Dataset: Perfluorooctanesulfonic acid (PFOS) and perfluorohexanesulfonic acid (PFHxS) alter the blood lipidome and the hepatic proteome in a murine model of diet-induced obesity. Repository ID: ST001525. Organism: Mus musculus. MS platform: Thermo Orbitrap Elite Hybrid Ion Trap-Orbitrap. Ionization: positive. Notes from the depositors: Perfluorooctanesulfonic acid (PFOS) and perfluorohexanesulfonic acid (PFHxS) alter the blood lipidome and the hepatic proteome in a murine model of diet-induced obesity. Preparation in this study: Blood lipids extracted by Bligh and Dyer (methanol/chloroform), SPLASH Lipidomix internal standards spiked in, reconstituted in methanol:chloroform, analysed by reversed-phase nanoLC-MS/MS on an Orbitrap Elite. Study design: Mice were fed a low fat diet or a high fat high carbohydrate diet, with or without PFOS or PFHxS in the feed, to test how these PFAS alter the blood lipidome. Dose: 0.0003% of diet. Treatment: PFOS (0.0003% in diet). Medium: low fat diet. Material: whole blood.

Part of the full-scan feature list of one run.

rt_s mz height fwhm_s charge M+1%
1575 697.317 7.7e2 16 - -
1577 723.378 1.4e3 30 2 52
1577 458.277 8.6e2 16 - -
1577 730.938 7.7e2 15 - -
1577 728.333 7.5e2 27 - -
1577 738.950 7.1e2 16 - -
1579 734.400 9.2e2 41 - -
1579 669.300 8.5e2 42 - -
1583 710.399 4.1e3 18 2 73
1583 725.887 1.7e3 24 2 62
1585 699.408 1.6e4 16 2 70
1585 707.922 8.7e3 18 2 75
1585 466.608 5.7e3 18 3 81
1585 718.913 4.6e3 18 2 73
1585 716.435 4.0e3 20 2 75
1585 488.590 2.7e3 18 3 85
1585 721.390 2.6e3 16 2 59
1585 717.374 1.8e3 31 2 101
1585 479.611 1.7e3 16 3 86
1585 477.959 1.5e3 24 3 71
1585 486.584 1.1e3 14 - -
1586 472.284 4.0e3 18 3 51
1586 473.935 2.3e3 18 3 90
1586 486.938 1.2e3 27 3 94
1586 549.318 9.7e2 16 - -
1586 736.878 9.2e2 53 2 79
1586 417.210 9.0e2 39 - -
1586 728.365 9.0e2 29 2 79
1586 534.191 8.5e2 97 - -
1586 560.309 7.5e2 15 - -
1586 481.597 7.4e2 10 - -
1588 538.327 3.0e3 12 2 55
1588 546.840 2.4e3 16 - -
1588 432.091 1.5e3 26 - -
1588 555.354 1.2e3 10 - -
1588 1059.790 9.0e2 65 - -
1588 734.902 8.6e2 31 - -
1589 413.077 4.2e3 23 1 29
1589 557.831 1.8e3 17 - -
1589 485.286 1.7e3 21 3 77
1589 507.894 9.8e2 26 3 69
1589 745.391 7.5e2 20 - -
1593 503.266 1.8e3 37 3 103
1593 496.273 1.0e3 23 - -
1595 523.113 1.8e3 38 - -
1595 353.222 8.1e2 28 - -
1595 409.220 7.3e2 64 - -
1595 1008.793 7.3e2 79 - -
1597 721.421 7.9e3 15 2 67
1597 729.935 5.3e3 16 2 71
1597 488.611 3.1e3 16 3 45
1597 494.287 2.2e3 18 3 74
1597 732.412 1.8e3 16 2 69
1597 699.826 1.2e3 23 2 52
1597 492.635 1.2e3 24 3 93
1597 739.387 1.1e3 44 1 63
1597 691.313 8.0e2 42 - -
1597 501.259 7.7e2 15 - -
1599 481.284 6.5e3 18 3 56
1599 486.959 3.3e3 16 3 84
1599 738.448 2.6e3 13 2 67
1599 740.926 2.6e3 16 2 73
1599 743.404 1.5e3 15 2 74
1599 499.962 1.3e3 26 3 84
1599 495.938 9.5e2 15 - -
1599 747.900 8.9e2 45 - -
1599 522.570 8.6e2 18 - -
1602 430.888 1.5e4 24 1 10
1602 434.882 5.3e3 24 - -
1602 452.870 3.7e3 24 - -
1602 454.867 2.8e3 23 - -
1602 501.614 1.1e3 16 - -
1604 560.340 3.1e3 10 2 51
1604 739.889 1.3e3 29 2 50
1604 579.844 1.3e3 11 - -
1604 756.414 7.6e2 24 - -
1605 568.854 2.8e3 10 2 66
1605 577.367 1.3e3 11 - -
1605 571.331 8.7e2 12 2 75
1608 681.228 8.5e2 108 - -
1609 428.891 6.1e3 24 - -
1609 495.959 4.2e3 18 3 79
1609 501.635 2.6e3 23 3 79
1609 450.873 1.7e3 24 - -
1609 456.864 1.4e3 24 - -
1609 372.319 1.2e3 57 - -
1609 517.941 1.1e3 42 3 91
1609 760.462 9.7e2 15 2 90
1609 748.402 7.5e2 32 - -
1611 743.434 3.2e3 18 2 81
1611 503.286 2.2e3 13 3 52
1611 507.310 1.6e3 15 3 81
1611 508.962 1.6e3 19 3 103
1611 464.150 1.3e3 26 - -
1611 514.638 1.2e3 15 3 72
1611 650.898 1.1e3 15 - -
1612 751.948 2.2e3 13 2 82
1612 762.938 1.3e3 17 2 50
1612 510.614 1.1e3 11 - -
1612 626.234 7.6e2 53 - -
